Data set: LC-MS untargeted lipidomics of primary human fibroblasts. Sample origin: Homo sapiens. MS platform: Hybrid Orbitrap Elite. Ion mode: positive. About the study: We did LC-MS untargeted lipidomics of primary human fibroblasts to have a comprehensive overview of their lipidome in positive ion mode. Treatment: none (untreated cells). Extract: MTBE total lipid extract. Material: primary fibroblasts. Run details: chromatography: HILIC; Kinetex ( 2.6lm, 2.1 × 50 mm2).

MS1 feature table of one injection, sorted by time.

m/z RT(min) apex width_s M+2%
308.280 2.75 5.2e3 9 -
566.570 2.75 4.8e3 7 -
613.555 2.75 4.7e3 9 -
296.207 2.75 4.4e3 4 -
463.316 2.76 1.0e4 5 -
307.238 2.76 9.0e3 9 -
338.150 2.76 8.7e3 3 -
693.527 2.76 7.2e3 8 -
350.327 2.76 6.5e3 8 -
363.253 2.76 5.0e3 7 -
201.142 2.78 1.6e4 7 -
331.209 2.78 1.4e4 7 -
1194.090 2.78 1.2e4 3 -
719.058 2.78 1.1e4 5 -
262.253 2.78 8.0e3 49 -
326.254 2.78 7.6e3 18 -
207.159 2.78 7.1e3 14 -
373.220 2.78 6.2e3 5 -
317.193 2.78 4.8e3 3 -
907.260 2.78 4.5e3 4 -
438.379 2.79 9.9e3 27 -
289.274 2.79 9.6e3 11 -
718.023 2.79 7.3e3 5 -
448.350 2.79 6.7e3 17 -
477.369 2.79 6.7e3 10 -
337.274 2.79 4.7e3 6 -
601.472 2.79 4.5e3 5 -
385.295 2.79 4.4e3 6 -
312.253 2.79 3.9e3 8 -
327.078 2.80 1.2e4 25 -
269.211 2.80 6.7e3 10 -
269.248 2.80 4.4e3 6 -
539.941 2.82 1.7e4 4 -
217.107 2.82 1.7e4 24 -
539.439 2.82 1.6e4 3 -
228.232 2.82 6.6e3 7 -
205.086 2.82 6.3e3 21 -
574.395 2.82 5.6e3 40 -
570.400 2.83 1.1e4 25 -
486.342 2.83 1.0e4 21 -
612.447 2.83 9.7e3 26 -
558.400 2.83 9.0e3 7 -
251.000 2.83 7.5e3 9 -
668.473 2.83 6.1e3 10 -
528.353 2.83 6.0e3 14 -
614.463 2.83 5.1e3 12 -
223.217 2.83 5.0e3 6 -
766.532 2.83 5.0e3 9 -
698.484 2.83 4.8e3 8 -
226.180 2.83 4.8e3 9 -
512.394 2.84 1.3e4 30 -
542.368 2.84 7.1e3 35 -
443.356 2.84 6.8e3 13 -
417.377 2.84 6.6e3 26 -
486.415 2.84 6.4e3 11 -
716.551 2.84 5.8e3 9 -
836.771 2.84 5.3e3 17 -
270.279 2.84 5.1e3 7 -
298.274 2.84 5.0e3 12 -
1503.274 2.84 3.4e3 7 -
472.363 2.86 1.9e4 31 -
542.405 2.86 1.6e4 30 -
500.358 2.86 1.2e4 16 -
570.436 2.86 1.2e4 30 -
568.421 2.86 9.6e3 30 -
642.458 2.86 7.8e3 12 -
485.403 2.86 7.1e3 12 -
558.436 2.86 6.7e3 26 -
339.160 2.86 6.6e3 7 -
237.233 2.86 6.2e3 25 -
568.457 2.86 5.7e3 8 -
611.628 2.86 5.1e3 5 -
371.279 2.86 4.6e3 20 -
602.426 2.86 4.3e3 12 -
363.293 2.87 1.3e4 48 -
407.206 2.87 1.1e4 16 -
542.441 2.87 1.0e4 9 -
479.392 2.87 9.5e3 13 -
328.285 2.87 7.9e3 24 -
805.565 2.87 7.3e3 4 -
388.269 2.87 7.2e3 9 -
471.387 2.87 7.1e3 8 -
526.373 2.87 6.9e3 16 -
614.426 2.87 6.3e3 6 -
360.274 2.87 6.1e3 13 -
456.404 2.87 5.8e3 8 -
640.614 2.87 5.7e3 14 -
864.802 2.87 5.0e3 19 -
611.580 2.89 1.4e4 18 -
528.426 2.89 1.3e4 15 -
556.384 2.89 1.1e4 8 -
582.436 2.89 7.9e3 35 -
470.811 2.89 6.6e3 7 -
340.212 2.89 6.1e3 17 -
513.398 2.89 5.6e3 11 -
382.259 2.89 5.6e3 7 -
442.316 2.89 5.2e3 7 -
760.578 2.89 5.2e3 7 -
293.175 2.89 5.2e3 7 -
540.446 2.89 4.4e3 6 -
